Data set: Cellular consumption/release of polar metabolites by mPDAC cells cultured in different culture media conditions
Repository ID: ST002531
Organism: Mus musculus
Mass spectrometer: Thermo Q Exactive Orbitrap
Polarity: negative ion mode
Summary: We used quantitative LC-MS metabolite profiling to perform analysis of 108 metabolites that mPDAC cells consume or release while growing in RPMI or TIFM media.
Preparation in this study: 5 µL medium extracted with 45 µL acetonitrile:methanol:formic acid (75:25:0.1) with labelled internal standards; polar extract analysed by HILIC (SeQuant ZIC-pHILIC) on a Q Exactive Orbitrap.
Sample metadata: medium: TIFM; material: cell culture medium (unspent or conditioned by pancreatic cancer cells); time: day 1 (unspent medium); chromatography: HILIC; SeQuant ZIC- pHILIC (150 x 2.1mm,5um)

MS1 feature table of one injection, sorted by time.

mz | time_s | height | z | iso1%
361.964 | 720 | 2.3e4 | - | -
137.988 | 720 | 2.3e4 | - | -
220.985 | 720 | 2.2e4 | - | -
510.969 | 722 | 2.4e5 | 1 | 20
358.954 | 722 | 2.1e5 | 1 | 16
436.932 | 722 | 1.1e5 | 1 | 21
244.954 | 722 | 1.1e5 | - | -
264.962 | 722 | 3.3e4 | - | -
514.909 | 722 | 3.1e4 | - | -
238.130 | 722 | 3.0e4 | - | -
174.042 | 722 | 2.4e4 | - | -
272.934 | 722 | 2.2e4 | - | -
324.921 | 722 | 2.1e4 | - | -
445.917 | 722 | 2.0e4 | - | -
492.958 | 723 | 5.7e4 | - | -
485.138 | 723 | 3.0e4 | - | -
171.068 | 723 | 2.1e4 | - | -
145.052 | 723 | 2.1e4 | - | -
265.150 | 723 | 2.0e4 | - | -
104.005 | 724 | 3.0e4 | - | -
273.885 | 724 | 3.0e4 | - | -
275.091 | 725 | 4.3e4 | - | -
96.961 | 726 | 8.5e4 | - | -
169.100 | 726 | 5.0e4 | - | -
94.990 | 726 | 3.5e4 | - | -
350.864 | 726 | 3.1e4 | - | -
133.993 | 726 | 2.0e4 | - | -
78.920 | 728 | 4.4e4 | - | -
339.203 | 728 | 2.2e4 | - | -
76.971 | 729 | 1.8e5 | - | -
221.033 | 729 | 1.4e5 | - | -
276.105 | 729 | 1.2e5 | - | -
270.928 | 729 | 7.4e4 | - | -
122.010 | 729 | 2.4e4 | - | -
310.011 | 729 | 2.3e4 | - | -
410.880 | 729 | 2.0e4 | - | -
264.910 | 729 | 2.0e4 | - | -
135.946 | 730 | 1.5e5 | - | -
411.093 | 730 | 1.2e5 | 1 | 23
124.008 | 730 | 8.3e4 | - | -
